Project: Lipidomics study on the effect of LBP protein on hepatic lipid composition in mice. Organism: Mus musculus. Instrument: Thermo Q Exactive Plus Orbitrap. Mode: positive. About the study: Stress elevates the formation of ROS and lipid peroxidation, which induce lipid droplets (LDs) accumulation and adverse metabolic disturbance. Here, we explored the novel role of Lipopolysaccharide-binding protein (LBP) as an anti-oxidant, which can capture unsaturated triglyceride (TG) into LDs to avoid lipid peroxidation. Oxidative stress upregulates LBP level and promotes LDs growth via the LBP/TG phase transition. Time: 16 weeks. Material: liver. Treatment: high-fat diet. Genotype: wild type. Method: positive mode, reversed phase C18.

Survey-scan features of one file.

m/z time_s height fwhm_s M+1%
1445.027 964 1.2e6 8 92
892.799 964 1.0e6 7 53
902.818 964 6.8e5 9 63
936.787 964 6.5e5 9 36
1449.983 964 4.6e5 8 85
1428.001 964 4.5e5 5 80
1419.011 964 3.0e5 8 68
329.006 964 2.5e5 342 -
283.264 964 1.7e5 182 -
227.202 964 1.7e5 79 -
380.215 964 1.6e5 41 -
284.296 964 1.6e5 70 -
350.255 964 1.5e5 29 -
211.170 964 1.4e5 20 -
283.228 964 1.4e5 29 -
243.124 964 1.4e5 33 -
209.082 964 1.3e5 9 -
255.160 964 1.2e5 15 -
259.155 964 1.2e5 18 -
978.852 966 2.4e6 13 65
915.688 966 2.3e6 15 60
998.819 966 2.2e6 5 68
964.839 966 2.2e6 9 71
1497.059 966 1.7e6 7 88
694.617 966 1.3e6 7 51
1028.869 966 1.2e6 9 73
1014.855 966 9.2e5 8 -
1480.029 966 6.2e5 7 72
223.686 966 6.1e5 12 -
627.538 966 5.6e5 8 49
1502.012 966 5.5e5 8 101
1054.884 966 4.5e5 5 72
1040.869 966 4.3e5 5 -
223.937 966 3.8e5 11 -
223.693 966 3.6e5 7 -
918.815 966 3.4e5 7 -
862.752 966 2.9e5 7 -
866.783 966 2.8e5 9 81
576.509 966 2.6e5 5 -
1776.438 966 2.5e5 7 124
